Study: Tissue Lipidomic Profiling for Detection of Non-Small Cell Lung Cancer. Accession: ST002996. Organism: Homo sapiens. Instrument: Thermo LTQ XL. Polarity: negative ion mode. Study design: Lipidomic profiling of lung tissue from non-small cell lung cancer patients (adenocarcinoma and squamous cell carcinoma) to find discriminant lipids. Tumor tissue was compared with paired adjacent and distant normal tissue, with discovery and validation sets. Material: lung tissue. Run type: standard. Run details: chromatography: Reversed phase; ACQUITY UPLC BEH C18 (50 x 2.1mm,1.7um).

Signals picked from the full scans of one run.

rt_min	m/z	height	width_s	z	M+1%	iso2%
0.86	248.9605	2.5e6	12	1	6	-
0.86	377.0862	2.5e6	12	1	14	30
0.86	371.1370	1.6e6	10	1	14	2
0.86	488.3406	1.1e6	8	1	30	-
0.86	128.0090	1.1e6	8	1	3	-
0.86	126.9039	8.3e5	10	-	-	-
0.86	227.0771	8.2e5	12	1	7	-
0.86	337.2061	5.7e5	8	-	-	-
0.86	303.2004	5.5e5	10	1	18	-
0.86	341.1255	4.5e5	10	1	14	-
0.86	370.1408	3.7e5	10	-	-	-
0.86	266.0884	3.5e5	10	-	-	-
0.86	470.1271	2.8e5	10	1	25	-
0.86	152.9772	2.4e5	12	-	-	-
0.86	386.2498	2.1e5	8	1	24	-
0.86	426.1262	2.1e5	12	-	-	-
0.86	414.2449	2.0e5	8	1	24	-
0.86	521.2797	2.0e5	8	-	-	-
0.86	458.3301	1.8e5	8	-	-	-
0.86	265.0544	1.6e5	12	-	-	-
0.86	396.2928	1.5e5	8	-	-	-
0.86	187.0372	1.3e5	12	-	-	-
0.86	340.1302	1.2e5	8	-	-	-
0.86	195.8548	1.2e5	24	-	-	-
0.86	584.2246	1.1e5	11	-	-	-
0.86	176.8254	9.4e4	28	-	-	-
0.86	431.1414	9.3e4	8	-	-	-
0.86	681.3174	9.0e4	8	-	-	-
0.86	378.9189	8.6e4	13	-	-	-
0.86	112.9804	8.6e4	27	-	-	-
0.86	407.1880	7.3e4	8	-	-	-
0.86	269.0882	7.3e4	10	-	-	-
0.86	664.3505	6.9e4	8	-	-	-
0.86	355.0893	6.6e4	18	-	-	-
0.86	367.2649	6.3e4	17	-	-	-
0.86	164.0639	6.0e4	12	-	-	-
0.89	532.9262	8.1e4	17	-	-	-
0.92	146.0238	3.9e5	50	-	-	-
0.92	473.2832	2.3e5	10	-	-	-
0.92	381.2322	1.4e5	10	-	-	-
0.92	231.9316	1.3e5	34	-	-	-
0.92	396.8913	1.3e5	15	-	-	-
0.92	187.9413	8.1e4	19	-	-	-
0.95	324.8692	9.4e4	19	-	-	-
0.95	328.8643	6.0e4	17	-	-	-
0.99	577.0861	3.1e5	8	1	50	26
0.99	326.8661	8.3e4	19	-	-	-
1.02	145.0509	7.0e4	31	-	-	-
1.12	372.2762	1.3e5	6	-	-	-
1.15	386.2919	1.7e6	8	1	25	4
1.15	454.2794	5.4e5	8	1	24	-
1.15	376.2630	3.8e5	8	1	24	31
1.15	210.9494	1.3e5	281	-	-	-
1.15	340.2862	1.2e5	8	-	-	-
1.15	403.2819	1.1e5	8	-	-	-
1.24	271.2283	8.9e4	14	-	-	-
1.24	112.9805	6.2e4	67	-	-	-
1.28	146.0238	3.8e5	26	-	-	-
1.28	388.3076	8.2e4	8	-	-	-
1.31	651.1055	2.8e5	10	1	61	34
1.38	126.9039	4.4e5	31	-	-	-
1.38	132.8668	3.5e5	16	-	-	-
1.41	324.9428	1.2e5	60	-	-	-
1.54	519.3354	1.2e5	8	-	-	-
1.54	698.9125	1.0e5	14	-	-	-
1.54	532.9265	8.7e4	14	-	-	-
1.54	445.2396	7.6e4	10	-	-	-
1.61	313.2754	2.0e5	10	-	-	-
1.71	126.9039	4.5e5	16	-	-	-
1.71	256.9553	4.0e5	738	-	-	-
1.78	132.8668	3.9e5	33	-	-	-
1.78	145.0509	6.6e4	14	-	-	-
1.81	146.0238	3.8e5	29	-	-	-
1.81	228.9601	8.1e4	78	-	-	-
1.84	112.9809	6.3e4	56	-	-	-
1.88	126.9039	4.4e5	10	-	-	-
1.91	725.1240	1.5e5	8	-	-	-
1.91	726.1254	1.2e5	8	-	-	-
2.12	115.9195	1.7e5	67	-	-	-
2.12	134.8936	1.4e5	8	-	-	-
2.12	212.9106	9.9e4	10	-	-	-
2.12	116.9274	8.0e4	23	-	-	-
2.12	144.9225	7.0e4	10	-	-	-
2.19	146.0238	3.9e5	13	-	-	-
2.26	547.3667	1.7e5	8	1	23	-
2.26	698.9122	1.2e5	13	-	-	-
2.26	473.2704	1.0e5	11	-	-	-
2.26	145.0507	7.0e4	34	-	-	-
2.40	341.3065	1.2e5	8	-	-	-
2.47	126.9039	4.7e5	40	-	-	-
2.51	132.8668	4.2e5	38	-	-	-
2.58	197.9628	6.3e5	752	1	4	-
2.58	146.0238	4.0e5	41	-	-	-
2.61	249.9783	1.6e5	11	-	-	-
2.61	137.0234	1.5e5	93	-	-	-
2.61	235.9261	1.1e5	11	-	-	-
2.65	126.9039	5.0e5	23	-	-	-
2.76	305.9371	1.5e5	33	-	-	-
2.76	269.9603	1.4e5	42	-	-	-
2.76	103.9753	7.2e4	145	-	-	-
2.83	799.1433	8.2e4	8	-	-	-
2.86	307.9341	7.1e4	20	-	-	-
2.90	246.9653	1.1e5	167	-	-	-
2.97	498.7848	4.2e5	19	-	-	-
2.97	249.9783	3.6e5	8	-	-	-
2.97	500.7852	2.9e5	15	-	-	-
2.97	352.8542	2.7e5	15	-	-	-
2.97	469.7818	2.6e5	15	-	-	-
2.97	235.9261	2.4e5	8	-	-	-
2.97	395.7812	2.2e5	15	-	-	-
2.97	539.7880	1.5e5	15	-	-	-
2.97	413.7921	9.7e4	8	-	-	-
2.97	483.8341	9.4e4	15	-	-	-
2.97	502.7803	9.3e4	15	-	-	-
2.97	190.9279	9.3e4	16	-	-	-
2.97	239.9494	7.4e4	19	-	-	-
3.01	231.9316	1.5e5	13	-	-	-
3.01	146.9377	1.3e5	12	-	-	-
3.01	698.9123	1.2e5	12	-	-	-
3.02	532.9262	7.9e4	11	-	-	-
3.06	274.9605	8.7e4	82	-	-	-
3.08	126.9039	4.7e5	9	-	-	-
3.12	132.8668	6.0e5	32	-	-	-
3.12	162.8382	2.0e5	26	-	-	-
3.12	190.9279	1.6e5	5	-	-	-
3.12	210.8838	1.6e5	6	-	-	-
3.12	141.0198	1.0e5	174	-	-	-
3.12	212.8815	1.0e5	5	-	-	-
3.12	145.0509	6.1e4	42	-	-	-
3.20	134.0349	1.3e5	782	-	-	-
3.22	160.8411	2.2e5	6	-	-	-
3.22	119.0239	1.7e5	57	-	-	-
3.22	164.8354	8.3e4	6	-	-	-
3.24	107.0238	1.5e5	13	-	-	-
3.30	112.9805	7.6e4	66	-	-	-
3.34	146.0238	4.2e5	22	-	-	-
3.34	132.8668	3.9e5	7	-	-	-
3.34	231.9315	1.8e5	5	-	-	-
3.34	187.9412	1.1e5	6	-	-	-
3.34	187.8605	6.2e4	44	-	-	-
3.38	129.0182	1.0e5	341	-	-	-
3.40	126.9039	5.8e5	20	-	-	-
3.40	112.9807	6.2e4	65	-	-	-
3.46	146.0238	3.9e5	6	-	-	-
3.48	132.8668	2.5e5	7	-	-	-
3.54	138.0187	1.3e5	31	-	-	-
3.56	126.9039	6.7e5	6	-	-	-
3.59	137.0234	1.4e5	19	-	-	-
3.63	126.9039	6.7e5	11	-	-	-
3.67	146.0238	4.3e5	14	-	-	-
3.67	141.0197	8.0e4	51	-	-	-
3.71	873.1612	7.2e4	6	-	-	-
3.79	126.9039	6.3e5	7	-	-	-
3.81	146.0238	4.3e5	20	-	-	-
3.83	137.0234	1.3e5	15	-	-	-
3.87	132.8668	2.7e5	18	-	-	-
3.95	126.9039	6.3e5	12	-	-	-
3.99	742.5492	8.5e4	137	-	-	-
4.10	132.8668	3.3e5	16	-	-	-
4.12	126.9039	6.6e5	11	-	-	-
4.16	128.0091	4.5e5	150	-	-	-
4.26	132.8668	4.2e5	9	-	-	-
4.26	728.5333	6.5e4	101	-	-	-
4.30	249.9782	9.8e4	11	-	-	-
4.30	145.0508	6.2e4	19	-	-	-
4.36	121.0396	1.7e5	21	-	-	-
4.38	137.0234	1.5e5	22	-	-	-
4.44	141.0198	8.0e4	14	-	-	-
4.54	112.9808	7.2e4	38	-	-	-
4.56	119.0239	1.6e5	39	-	-	-
4.58	132.8668	3.4e5	20	-	-	-
4.58	112.9806	7.1e4	32	-	-	-
4.60	146.0238	4.7e5	41	1	5	-
4.60	141.0198	7.5e4	15	-	-	-
4.61	126.9039	6.0e5	6	-	-	-
4.67	145.0506	6.0e4	27	-	-	-
4.69	132.8668	6.8e5	4	-	-	-
4.69	249.9783	2.9e5	5	-	-	-
4.69	231.9316	2.7e5	5	-	-	-
4.69	162.8383	2.7e5	5	-	-	-
4.69	160.8412	2.6e5	5	-	-	-
4.69	235.9261	2.1e5	6	-	-	-
4.69	187.9413	1.8e5	5	-	-	-
4.69	269.9604	1.7e5	5	-	-	-
4.69	210.8838	1.6e5	5	-	-	-
4.69	305.9370	1.6e5	5	1	17	57
4.69	212.8815	9.5e4	5	-	-	-
4.69	187.8605	9.5e4	11	-	-	-
4.69	164.8353	8.4e4	13	-	-	-
4.75	107.0238	1.9e5	98	-	-	-
4.75	121.0396	1.8e5	37	-	-	-
4.79	146.0238	4.2e5	15	-	-	-
4.87	145.0508	7.8e4	13	-	-	-
4.89	126.9039	6.5e5	20	-	-	-
4.89	128.0091	4.5e5	79	-	-	-
4.93	112.9807	7.7e4	32	-	-	-
5.01	145.0505	6.6e4	41	-	-	-
5.03	141.0198	9.4e4	24	-	-	-
5.05	149.9936	9.8e4	40	-	-	-
5.09	146.0238	4.6e5	22	-	-	-
5.11	126.9039	6.5e5	18	-	-	-
5.20	132.8668	2.6e5	15	-	-	-
5.20	112.9806	7.3e4	41	-	-	-
5.32	141.0197	7.4e4	8	-	-	-
5.40	141.0197	7.9e4	21	-	-	-
5.42	137.0234	1.5e5	94	-	-	-
5.44	132.8668	2.7e5	16	-	-	-
5.44	121.0396	1.8e5	105	-	-	-
5.46	126.9039	6.5e5	6	-	-	-
5.46	112.9811	7.2e4	19	-	-	-
5.48	145.0509	6.6e4	22	-	-	-
5.56	146.0238	4.2e5	21	-	-	-
5.58	138.0186	1.4e5	65	-	-	-
5.65	128.0091	4.4e5	25	-	-	-
5.67	112.9806	7.1e4	13	-	-	-
5.71	132.8668	2.7e5	9	-	-	-
5.73	112.9807	7.5e4	15	-	-	-
5.77	141.0198	7.7e4	36	-	-	-
5.79	116.0242	1.3e5	152	-	-	-
5.83	146.0238	4.4e5	11	1	5	-
5.89	138.0186	1.4e5	95	-	-	-
5.95	126.9039	6.0e5	13	-	-	-
5.99	149.9936	9.7e4	91	-	-	-
6.05	146.0238	4.5e5	114	-	-	-
6.05	132.8668	3.5e5	24	-	-	-
6.05	112.9809	8.0e4	28	-	-	-
6.07	137.0233	1.3e5	6	-	-	-
6.07	145.0508	6.2e4	14	-	-	-
6.14	145.0502	6.1e4	14	-	-	-
6.18	128.0091	4.6e5	25	1	6	-
6.22	112.9805	6.6e4	25	-	-	-
6.32	126.9039	5.9e5	18	-	-	-
6.32	141.0197	8.6e4	28	-	-	-
6.32	112.9805	8.3e4	35	-	-	-
6.46	132.8668	4.6e5	21	-	-	-
6.46	231.9316	2.2e5	5	-	-	-
6.46	305.9371	1.9e5	5	-	-	-
6.46	162.8383	1.8e5	5	-	-	-
6.46	249.9782	1.5e5	5	-	-	-
6.46	187.9413	1.2e5	5	-	-	-
6.46	174.8283	1.2e5	96	-	-	-
6.46	235.9261	9.4e4	6	-	-	-
6.46	307.9340	8.9e4	5	-	-	-
6.54	119.0239	1.7e5	541	-	-	-
6.56	126.9039	5.6e5	12	-	-	-
6.60	141.0197	7.1e4	6	-	-	-
6.65	128.0091	4.3e5	16	-	-	-
6.67	419.0395	6.5e4	183	-	-	-
6.73	112.9808	8.4e4	36	-	-	-
6.75	126.9039	5.6e5	9	-	-	-
6.75	141.0197	6.4e4	8	-	-	-
6.75	191.9457	6.2e4	18	-	-	-
6.79	132.8668	2.6e5	16	-	-	-
6.81	145.0508	6.1e4	28	-	-	-
6.89	107.0238	1.9e5	234	-	-	-
6.95	112.9805	6.8e4	36	-	-	-
6.99	128.0090	4.2e5	26	-	-	-
6.99	145.0509	6.7e4	21	-	-	-
7.03	137.0234	1.5e5	60	-	-	-
7.03	144.0194	1.1e5	489	-	-	-
7.09	126.9039	6.0e5	21	-	-	-
7.09	129.0182	1.1e5	87	-	-	-
7.11	149.9936	1.1e5	48	-	-	-
7.14	128.0091	4.3e5	8	1	6	-
7.18	132.8668	4.9e5	11	-	-	-
7.18	269.9603	1.3e5	6	-	-	-
7.18	162.8383	1.2e5	5	-	-	-
7.18	160.8411	1.1e5	6	-	-	-
7.18	174.8282	1.1e5	32	-	-	-
7.18	307.9342	9.4e4	6	-	-	-
7.20	231.9317	2.5e5	5	-	-	-
7.20	249.9783	1.9e5	5	-	-	-
7.20	187.9413	1.5e5	5	-	-	-
7.20	305.9371	1.4e5	6	-	-	-
7.20	235.9261	1.0e5	5	-	-	-
7.24	121.0396	1.7e5	47	-	-	-
7.26	126.9039	6.5e5	20	-	-	-
7.28	131.0354	7.4e4	22	-	-	-
7.32	141.0198	1.0e5	39	-	-	-
7.34	269.9604	1.6e5	7	-	-	-
7.34	249.9782	1.2e5	7	-	-	-
7.34	160.8412	1.0e5	8	-	-	-
7.34	162.8383	9.6e4	8	-	-	-
7.40	112.9807	7.6e4	56	-	-	-
7.46	174.8283	1.2e5	33	-	-	-
7.63	132.8668	2.5e5	15	-	-	-
7.73	145.0505	6.6e4	15	-	-	-
7.79	126.9039	6.0e5	22	-	-	-
7.87	146.0237	4.6e5	13	1	10	-
7.89	112.9808	8.2e4	55	-	-	-
7.93	132.8668	3.3e5	13	-	-	-
7.93	269.9603	1.9e5	5	-	-	-
7.93	305.9370	1.6e5	5	-	-	-
7.93	160.8412	8.2e4	7	-	-	-
7.99	112.9809	8.0e4	31	-	-	-
8.05	137.0234	1.4e5	20	-	-	-
8.07	269.9603	1.5e5	7	-	-	-
8.09	132.8668	3.7e5	14	-	-	-
8.09	305.9372	1.2e5	7	-	-	-
8.09	145.0506	7.6e4	9	-	-	-
8.11	146.0238	4.2e5	21	-	-	-
8.11	174.8283	1.3e5	127	-	-	-
8.11	149.9936	1.0e5	39	-	-	-
8.13	112.9844	8.4e6	340	-	-	-
8.20	137.0234	1.4e5	11	-	-	-
8.22	126.9039	6.1e5	16	-	-	-
8.22	128.0090	4.8e5	25	-	-	-
8.22	141.0198	9.7e4	46	-	-	-
8.26	145.0501	6.5e4	48	-	-	-
8.30	143.0352	6.1e4	11	-	-	-
8.40	126.9039	6.1e5	14	-	-	-
8.40	235.9261	8.1e4	6	-	-	-
8.40	112.9805	7.2e4	20	-	-	-
8.40	623.5301	6.2e4	8	1	46	-
8.42	701.5461	1.7e5	9	1	45	-
8.42	633.5592	1.0e5	11	1	46	-
8.44	650.5493	9.6e4	9	1	38	-
8.48	129.0182	8.6e4	56	-	-	-
8.63	121.0396	1.7e5	80	-	-	-
8.69	137.0234	1.5e5	26	-	-	-
8.77	112.9844	8.2e6	11	-	-	-
8.77	137.0234	1.6e5	9	-	-	-
8.81	116.0242	1.3e5	344	-	-	-
8.83	206.9724	1.3e6	926	-	-	-
8.83	132.8668	1.1e6	5	-	-	-
8.83	134.8637	5.9e5	5	-	-	-
8.83	231.9316	3.5e5	5	-	-	-
8.83	305.9372	3.4e5	5	-	-	-
8.83	269.9603	3.2e5	5	-	-	-
8.83	249.9783	3.0e5	5	-	-	-
8.83	160.8412	2.7e5	5	-	-	-
8.83	162.8383	2.7e5	5	-	-	-
8.83	136.8622	2.7e5	5	-	-	-
8.83	307.9342	2.2e5	6	-	-	-
8.83	187.9413	2.1e5	5	-	-	-
8.83	235.9261	2.0e5	7	-	-	-
8.83	210.8838	1.4e5	6	-	-	-
8.83	246.9653	1.2e5	13	-	-	-
8.83	271.9574	9.8e4	5	-	-	-
8.83	164.8353	7.3e4	12	-	-	-
8.83	176.8254	7.0e4	6	-	-	-
8.89	112.9804	7.0e4	39	-	-	-
8.91	128.0090	4.8e5	9	-	-	-
8.91	138.0186	1.4e5	78	-	-	-
8.93	126.9039	5.7e5	8	-	-	-
8.93	122.0236	1.6e5	522	-	-	-
8.95	145.0509	6.0e4	56	-	-	-
8.97	141.0198	9.3e4	33	-	-	-
9.03	137.0234	1.6e5	40	-	-	-
9.09	138.0186	1.3e5	28	-	-	-
9.14	126.9039	6.1e5	7	-	-	-
9.20	146.0238	4.3e5	51	-	-	-
9.28	132.8668	4.5e5	8	-	-	-
9.28	162.8383	1.5e5	5	-	-	-
9.28	249.9783	1.3e5	5	-	-	-
9.28	160.8412	1.1e5	6	-	-	-
9.28	141.0198	8.7e4	11	-	-	-
9.34	128.0091	4.5e5	36	-	-	-
9.34	121.0396	1.9e5	84	-	-	-
9.38	141.0198	9.5e4	45	-	-	-
9.38	145.0508	6.9e4	7	-	-	-
9.44	132.8668	2.4e5	11	-	-	-
9.48	112.9811	7.3e4	18	-	-	-
9.50	126.9039	5.8e5	20	-	-	-
9.52	146.0350	1.2e5	160	-	-	-
9.54	132.8667	2.4e5	11	-	-	-
9.58	112.9805	7.6e4	24	-	-	-
9.61	107.0238	1.7e5	96	-	-	-
9.65	126.9039	5.8e5	9	-	-	-
9.67	145.0507	6.2e4	20	-	-	-
9.77	126.9039	6.1e5	22	-	-	-
9.79	112.9844	8.6e6	96	-	-	-
9.81	137.0234	1.5e5	24	-	-	-
9.87	112.9808	7.2e4	35	-	-	-
9.89	128.0090	4.7e5	32	-	-	-
9.99	132.8668	2.9e5	7	-	-	-
9.99	112.9803	6.6e4	24	-	-	-
10.05	146.0238	4.2e5	33	-	-	-
10.12	146.0238	4.1e5	26	-	-	-
10.12	132.8667	2.5e5	8	-	-	-
10.12	141.0196	6.4e4	7	-	-	-
10.14	138.0186	1.5e5	121	-	-	-
10.16	131.0355	6.1e4	20	-	-	-
10.20	126.9039	6.0e5	25	-	-	-
10.20	191.0187	1.2e5	485	-	-	-
10.24	112.9808	7.7e4	21	-	-	-
10.26	132.8668	2.7e5	11	-	-	-
10.36	152.9772	1.8e5	612	-	-	-
10.46	145.0508	6.1e4	12	-	-	-
10.48	141.0198	8.4e4	41	-	-	-
10.50	128.0091	4.7e5	24	-	-	-
10.61	146.0238	4.4e5	12	-	-	-
10.61	132.8668	2.6e5	21	-	-	-
10.63	107.0238	1.6e5	18	-	-	-
10.65	121.0396	2.2e5	236	-	-	-
10.77	112.9811	7.0e4	26	-	-	-
10.83	137.0234	1.6e5	46	-	-	-
10.89	126.9039	6.2e5	16	-	-	-
10.91	141.0198	6.3e4	8	-	-	-
10.99	146.0238	4.3e5	22	-	-	-
